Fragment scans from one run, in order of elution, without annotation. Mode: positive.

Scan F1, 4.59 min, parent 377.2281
m/z 359.198 [999]  279.762 [324]  368.225 [290]  360.184 [268]  341.298 [258]  235.058 [256]  333.132 [219]  303.247 [210]  342.241 [187]  354.913 [162]  289.143 [160]  331.408 [142]  368.870 [137]  317.164 [126].

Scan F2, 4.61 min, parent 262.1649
m/z 245.088 [999]  227.087 [539]  244.172 [488]  99.120 [182]  113.042 [151]  217.183 [121]  234.177 [103]  188.135 [97]  139.048 [90]  127.127 [85]  185.154 [74]  209.092 [59]  111.087 [58]  140.164 [57].

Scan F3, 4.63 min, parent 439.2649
m/z 421.192 [999]  381.130 [460]  379.195 [287]  422.268 [241]  307.366 [234]  365.207 [160]  351.301 [153]  267.232 [150]  395.250 [147]  393.287 [121]  323.157 [121]  281.071 [114]  363.129 [109]  325.177 [108].

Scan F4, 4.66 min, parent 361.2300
m/z 287.143 [999]  343.225 [488]  213.141 [224]  255.165 [194]  344.246 [185]  303.198 [127]  329.270 [107]  326.276 [100]  211.180 [99]  229.091 [98]  269.189 [96]  271.170 [93]  155.129 [88]  301.156 [88].

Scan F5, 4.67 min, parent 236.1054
m/z 159.032 [999]  219.099 [128]  218.190 [112]  138.125 [102]  173.111 [25].

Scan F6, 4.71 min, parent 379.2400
m/z 361.257 [999]  319.252 [326]  362.241 [288]  321.341 [185]  291.297 [136]  343.301 [133]  305.288 [104]  335.201 [83]  370.888 [79]  247.145 [70]  344.035 [59]  337.318 [57]  219.202 [52]  317.715 [47].

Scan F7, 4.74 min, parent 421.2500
m/z 403.244 [999]  412.224 [519]  361.161 [307]  363.256 [285]  404.303 [269]  412.972 [226]  385.188 [195]  155.082 [151]  347.181 [138]  321.219 [130]  367.818 [127]  213.077 [112]  386.235 [76]  287.148 [74].

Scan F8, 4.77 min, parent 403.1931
m/z 403.197 [999]  255.120 [748]  197.078 [726]  123.041 [664]  137.057 [585]  329.157 [582]  195.099 [400]  181.083 [342]  211.094 [264]  271.114 [262]  183.062 [242]  197.114 [155]  139.073 [127]  138.065 [102].

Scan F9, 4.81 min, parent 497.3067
m/z 479.371 [999]  421.346 [784]  437.204 [700]  439.228 [591]  367.322 [256]  403.330 [220]  423.241 [205]  489.114 [192]  453.355 [180]  465.210 [175]  480.309 [156]  379.315 [153]  365.186 [152]  157.103 [138].

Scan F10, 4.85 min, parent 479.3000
m/z 461.365 [999]  462.287 [348]  421.344 [333]  419.363 [218]  443.194 [159]  359.259 [156]  403.317 [148]  444.249 [144]  391.365 [121]  405.263 [112]  420.409 [89]  367.432 [86]  309.316 [83]  307.230 [79].

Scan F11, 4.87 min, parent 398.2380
m/z 381.279 [999]  380.245 [885]  363.045 [789]  329.219 [156]  390.176 [139]  340.274 [131]  255.198 [129]  140.155 [124]  310.356 [123]  311.246 [121]  123.154 [109]  398.242 [107]  339.139 [106]  259.167 [104].

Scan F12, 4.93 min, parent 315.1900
m/z 297.169 [999]  117.062 [828]  298.195 [363]  255.187 [279]  193.050 [231]  183.131 [198]  269.253 [176]  257.152 [153]  283.181 [131]  208.988 [116]  241.286 [101]  227.034 [100]  296.273 [96]  167.172 [92].

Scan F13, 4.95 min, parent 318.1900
m/z 301.180 [999]  300.169 [324]  102.068 [285]  157.040 [230]  283.190 [228]  255.205 [214]  103.089 [210]  123.017 [168]  99.045 [152]  113.054 [111]  137.056 [107]  171.170 [99]  165.134 [84]  243.161 [80].

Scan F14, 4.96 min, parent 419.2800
m/z 345.196 [999]  401.285 [690]  271.159 [512]  213.168 [343]  297.261 [308]  402.309 [294]  275.169 [285]  287.204 [275]  197.210 [274]  361.335 [236]  195.088 [220]  255.138 [220]  269.191 [213]  123.041 [212].

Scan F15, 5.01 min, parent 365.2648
m/z 347.195 [999]  305.255 [247]  348.131 [222]  307.214 [192]  329.341 [145]  289.161 [120]  319.396 [89]  265.173 [66]  303.300 [55]  249.277 [55]  122.993 [55]  127.122 [55]  215.219 [46]  179.122 [45].

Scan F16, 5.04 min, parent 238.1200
m/z 156.133 [999]  180.068 [322]  220.149 [224]  219.124 [51]  221.059 [36]  161.036 [23]  179.164 [20].

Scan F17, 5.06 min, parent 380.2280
m/z 363.249 [999]  321.250 [327]  307.295 [217]  293.199 [204]  323.329 [202]  346.309 [171]  364.245 [112]  249.210 [96]  209.128 [94]  349.298 [92]  335.252 [90]  345.374 [88]  223.230 [77]  319.251 [73].

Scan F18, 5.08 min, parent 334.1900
m/z 317.144 [999]  316.239 [358]  169.146 [299]  299.169 [282]  97.097 [222]  113.068 [196]  157.071 [177]  101.008 [157]  109.001 [146]  293.127 [138]  167.124 [130]  204.146 [116]  171.120 [115]  274.165 [110].

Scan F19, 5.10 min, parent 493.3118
m/z 475.285 [999]  419.333 [712]  435.304 [386]  476.200 [297]  285.221 [240]  433.277 [210]  271.185 [191]  405.272 [168]  417.338 [165]  253.133 [162]  301.203 [150]  345.304 [144]  197.251 [130]  458.354 [124].

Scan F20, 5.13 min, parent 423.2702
m/z 347.266 [999]  405.200 [583]  365.246 [435]  363.354 [114]  387.203 [109]  329.273 [94]  406.107 [83]  293.230 [63]  379.230 [61]  335.244 [58]  311.300 [55]  221.166 [55]  251.200 [54]  349.221 [47].

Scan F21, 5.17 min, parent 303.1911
m/z 285.248 [999]  286.147 [631]  257.251 [424]  271.265 [375]  243.223 [251]  268.287 [164]  211.149 [142]  228.285 [140]  258.186 [127]  240.224 [121]  245.266 [108]  197.171 [106]  261.269 [100]  229.270 [98].

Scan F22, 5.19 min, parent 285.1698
m/z 267.152 [999]  227.087 [224]  197.078 [184]  239.097 [171]  241.105 [139]  225.078 [136]  268.121 [136]  243.245 [120]  123.049 [114]  211.141 [108]  167.074 [94]  249.183 [94]  185.088 [86]  155.068 [66].

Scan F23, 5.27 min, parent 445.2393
m/z 371.222 [999]  429.106 [919]  195.059 [652]  253.164 [560]  311.180 [472]  313.131 [376]  181.078 [269]  385.260 [200]  239.109 [195]  427.286 [195]  136.991 [145]  255.273 [121]  428.338 [110]  297.251 [103].

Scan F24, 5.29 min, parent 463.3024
m/z 446.129 [999]  445.247 [704]  405.260 [351]  403.171 [223]  387.159 [137]  427.224 [125]  369.231 [117]  389.348 [101]  428.244 [95]  419.019 [82]  454.679 [73]  329.197 [68]  335.035 [68]  285.145 [59].

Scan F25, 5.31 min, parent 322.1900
m/z 304.185 [999]  304.022 [685]  106.891 [425]  113.059 [402]  156.138 [396]  220.130 [387]  258.127 [348]  92.097 [311]  160.984 [272]  291.271 [271]  187.847 [268].

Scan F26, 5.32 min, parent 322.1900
m/z 304.190 [999]  305.192 [432]  287.163 [140]  276.325 [107]  262.175 [92]  294.250 [88]  258.213 [74]  234.182 [74]  264.146 [67]  269.266 [66]  286.051 [65]  303.347 [62]  272.188 [60]  149.090 [56].

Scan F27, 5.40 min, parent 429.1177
m/z 385.093 [999]  341.062 [573]  318.948 [152]  411.280 [139]  412.306 [82]  355.185 [77]  297.257 [65]  369.303 [63]  255.127 [55]  385.984 [52]  382.345 [43]  195.133 [41]  237.102 [39]  253.165 [38].

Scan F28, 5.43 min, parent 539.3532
m/z 522.134 [999]  463.290 [852]  215.047 [658]  445.216 [563]  506.236 [376]  521.246 [264]  481.257 [262]  181.067 [259]  123.029 [252]  427.253 [146]  409.327 [97]  157.181 [86]  479.413 [85]  284.058 [80].

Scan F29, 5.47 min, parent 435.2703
m/z 417.233 [999]  322.993 [390]  377.279 [261]  375.155 [238]  321.129 [229]  418.258 [210]  400.194 [144]  361.302 [138]  347.264 [123]  269.258 [97]  329.236 [97]  399.348 [95]  213.215 [89]  401.352 [89].

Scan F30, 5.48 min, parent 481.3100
m/z 123.081 [999]  157.121 [790]  309.168 [710]  181.122 [710]  97.065 [699]  101.059 [683]  99.044 [566]  223.092 [564]  421.216 [545]  407.204 [449]  140.143 [433]  157.085 [408]  207.098 [392]  211.870 [383].

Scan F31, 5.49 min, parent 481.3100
m/z 405.267 [999]  423.293 [673]  463.349 [300]  387.205 [209]  464.317 [135]  421.307 [129]  215.112 [107]  157.070 [99]  473.083 [91]  181.105 [85]  369.316 [78]  123.027 [76]  445.368 [46]  273.173 [45].

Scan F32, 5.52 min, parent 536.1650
m/z 299.061 [999]  281.051 [553]  149.045 [537]  415.036 [410]  344.976 [237]  167.055 [173]  359.028 [157]  221.084 [94]  223.063 [93]  341.017 [71]  239.095 [58]  326.965 [42]  225.042 [36]  355.069 [24].

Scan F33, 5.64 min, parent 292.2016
m/z 274.181 [999]  209.143 [602]  275.118 [502]  113.044 [150]  234.141 [146]  218.172 [112]  273.192 [97]  246.106 [78]  250.176 [75]  236.191 [72]  192.135 [65]  256.257 [58]  124.070 [55]  264.254 [53].

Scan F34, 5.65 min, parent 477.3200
m/z 459.293 [999]  460.245 [677]  419.271 [664]  403.271 [590]  401.337 [360]  255.131 [360]  417.247 [316]  271.111 [309]  383.255 [273]  345.185 [254]  385.262 [227]  269.143 [224]  329.256 [220]  450.439 [216].

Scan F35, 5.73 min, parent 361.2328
m/z 345.169 [999]  344.157 [450]  99.056 [199]  327.263 [188]  123.154 [155]  157.093 [154]  113.098 [148]  97.120 [142]  232.228 [106]  302.250 [98]  115.145 [84]  101.132 [75]  270.162 [68]  156.083 [66].

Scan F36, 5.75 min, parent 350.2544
m/z 292.241 [999]  332.242 [893]  333.157 [543]  315.245 [150]  290.275 [135]  322.299 [133]  123.036 [117]  318.167 [109]  97.100 [107]  220.201 [98]  266.217 [91]  287.247 [77]  304.329 [72]  294.189 [71].

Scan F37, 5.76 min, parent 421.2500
m/z 403.264 [999]  404.274 [276]  361.256 [223]  363.238 [188]  385.231 [157]  292.221 [129]  345.295 [111]  155.028 [105]  412.706 [105]  347.161 [91]  375.355 [90]  389.272 [72]  291.093 [69]  359.261 [68].

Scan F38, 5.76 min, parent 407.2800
m/z 305.168 [999]  323.179 [592]  304.165 [554]  322.176 [289]  220.108 [76]  221.111 [58]  123.081 [54]  140.143 [49]  389.219 [44]  320.197 [41]  105.033 [34]  139.058 [31]  123.118 [30]  240.954 [30].

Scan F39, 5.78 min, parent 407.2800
m/z 305.152 [999]  304.177 [985]  389.273 [616]  88.104 [181]  347.263 [126]  390.250 [113]  388.314 [110]  349.241 [107]  371.199 [84]  320.237 [69]  361.233 [54]  322.245 [53]  372.269 [51]  292.214 [38].

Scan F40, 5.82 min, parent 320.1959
m/z 302.260 [999]  303.216 [652]  273.300 [485]  272.278 [425]  237.106 [353]  246.132 [141]  98.973 [80]  195.175 [71]  290.183 [70]  219.180 [69]  123.119 [62]  285.249 [58]  288.237 [55]  157.027 [54].

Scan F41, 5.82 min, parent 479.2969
m/z 140.143 [999]  99.043 [759]  206.994 [752]  109.101 [751]  123.081 [682]  419.215 [670]  258.168 [606]  113.060 [563]  128.070 [534]  290.087 [500]  414.282 [496]  196.855 [479]  360.679 [479]  153.007 [459].

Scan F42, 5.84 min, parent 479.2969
m/z 461.278 [999]  421.322 [493]  403.332 [397]  462.323 [272]  460.441 [248]  419.227 [212]  385.378 [148]  443.399 [145]  470.773 [126]  444.311 [117]  405.274 [114]  391.324 [102]  432.314 [100]  348.993 [95].

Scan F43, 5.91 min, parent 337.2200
m/z 320.215 [999]  319.216 [314]  292.183 [269]  290.188 [217]  279.228 [60]  291.206 [50]  277.109 [45]  301.149 [40]  123.084 [24]  295.250 [22]  293.193 [22]  305.234 [20].

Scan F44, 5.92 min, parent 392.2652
m/z 375.218 [999]  374.325 [909]  357.233 [326]  280.249 [243]  113.130 [221]  149.047 [184]  334.266 [178]  269.096 [148]  150.061 [112]  279.287 [110]  332.239 [96]  167.049 [96]  97.110 [95]  293.362 [91].

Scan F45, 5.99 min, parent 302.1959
m/z 285.141 [999]  284.308 [325]  275.185 [283]  246.204 [242]  267.217 [141]  227.169 [102]  157.124 [83]  97.085 [78]  167.056 [68]  113.095 [66]  266.299 [47]  225.219 [47]  183.132 [45]  141.183 [40].

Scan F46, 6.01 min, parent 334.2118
m/z 316.226 [999]  317.183 [304]  97.080 [230]  251.157 [200]  171.087 [174]  113.075 [138]  115.028 [124]  109.114 [123]  169.077 [114]  155.125 [113]  250.203 [109]  149.038 [89]  111.087 [78]  99.112 [75].

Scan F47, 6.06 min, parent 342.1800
m/z 324.195 [999]  325.167 [696]  91.112 [324]  307.140 [259]  92.053 [242]  236.086 [191]  220.116 [149]  308.215 [149]  282.252 [141]  297.270 [127]  258.139 [123]  197.101 [120]  219.084 [105]  250.044 [105].

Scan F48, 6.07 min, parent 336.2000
m/z 252.133 [999]  318.202 [259]  164.106 [116]  222.150 [90]  136.052 [88]  217.110 [79]  317.207 [64]  308.198 [60]  162.128 [60]  149.058 [59]  138.091 [49]  260.939 [46]  115.075 [45]  248.053 [44].

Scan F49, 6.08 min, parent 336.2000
m/z 318.239 [999]  319.206 [302]  252.138 [290]  273.273 [100]  308.294 [92]  97.109 [66]  115.131 [65]  99.126 [64]  131.171 [61]  216.228 [60]  285.147 [44]  95.127 [41]  301.205 [41]  269.250 [40].

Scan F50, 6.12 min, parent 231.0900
m/z 213.107 [999]  203.080 [868]  189.099 [491]  175.030 [390]  214.160 [298]  184.970 [227]  149.090 [173]  187.114 [170]  157.117 [157]  105.085 [151]  171.110 [137]  160.977 [104]  212.203 [82]  139.126 [80].

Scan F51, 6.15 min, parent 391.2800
m/z 373.255 [999]  289.184 [526]  307.240 [201]  148.967 [178]  279.124 [157]  374.158 [89]  113.129 [75]  292.210 [60]  261.046 [43]  167.009 [43]  289.960 [32]  71.068 [32]  333.293 [27]  359.177 [26].

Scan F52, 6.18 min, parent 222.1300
m/z 204.072 [999]  164.108 [279]  163.109 [147]  162.193 [100]  180.190 [92]  176.185 [89]  205.009 [85]  194.171 [73]  178.165 [69]  152.175 [45]  150.147 [38]  122.057 [34]  118.088 [33]  149.081 [32].

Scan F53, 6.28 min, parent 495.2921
m/z 477.327 [999]  435.160 [515]  437.241 [373]  478.285 [220]  419.357 [217]  463.302 [202]  459.322 [184]  365.288 [183]  408.325 [164]  407.239 [143]  251.171 [107]  486.456 [106]  421.321 [104]  460.338 [97].

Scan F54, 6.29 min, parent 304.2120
m/z 287.173 [999]  286.188 [868]  211.222 [613]  269.248 [160]  185.113 [154]  251.236 [150]  244.260 [118]  127.083 [115]  169.135 [107]  272.147 [102]  125.164 [100]  258.259 [91]  221.221 [87]  246.297 [86].

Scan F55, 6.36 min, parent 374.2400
m/z 357.233 [999]  356.265 [740]  291.172 [639]  339.216 [184]  300.242 [141]  342.277 [127]  314.062 [97]  311.182 [94]  290.216 [94]  318.269 [93]  355.366 [81]  297.116 [77]  207.151 [67]  273.291 [63].

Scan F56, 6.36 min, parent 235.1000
m/z 217.085 [999]  119.049 [578]  217.122 [402]  189.090 [140]  189.127 [103]  149.059 [91]  193.122 [90]  217.159 [87]  175.111 [86]  105.033 [79]  113.059 [76]  177.127 [67]  161.096 [55]  161.059 [52].

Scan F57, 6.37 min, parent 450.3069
m/z 292.201 [999]  392.273 [474]  308.215 [352]  374.264 [222]  290.204 [214]  307.213 [145]  97.064 [138]  101.060 [95]  391.276 [79]  401.970 [76]  432.285 [76]  265.773 [67]  138.984 [66]  373.377 [58].

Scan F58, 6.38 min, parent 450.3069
m/z 392.289 [999]  432.367 [318]  433.263 [193]  391.312 [158]  415.330 [68]  363.243 [63]  292.340 [54]  390.221 [41]  123.127 [39]  374.405 [33]  362.300 [32]  262.127 [30]  393.300 [26]  434.165 [23].

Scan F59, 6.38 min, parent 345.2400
m/z 345.235 [999]  123.042 [211]  197.078 [166]  138.967 [126]  137.057 [122]  105.034 [114]  138.979 [112]  271.115 [71]  149.060 [66]  229.103 [57]  285.074 [54]  145.966 [51]  102.882 [48]  234.894 [45].

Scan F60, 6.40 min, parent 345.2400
m/z 327.205 [999]  328.228 [386]  285.162 [263]  271.180 [211]  229.124 [127]  287.190 [126]  299.236 [122]  211.157 [116]  197.137 [116]  123.109 [112]  313.234 [109]  257.179 [100]  317.262 [91]  310.263 [79].

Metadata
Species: Homo sapiens
MS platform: LTQ Orbitrap Velos
Study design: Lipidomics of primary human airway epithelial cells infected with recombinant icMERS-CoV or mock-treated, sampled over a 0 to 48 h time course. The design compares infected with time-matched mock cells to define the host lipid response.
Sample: extract: MPLEx chloroform/methanol, lipid phase; material: primary human airway epithelial cells; method: lipidomics, positive mode, LC-MS/MS, LTQ Orbitrap Velos; treatment: mock infection; time: 48 h
Project: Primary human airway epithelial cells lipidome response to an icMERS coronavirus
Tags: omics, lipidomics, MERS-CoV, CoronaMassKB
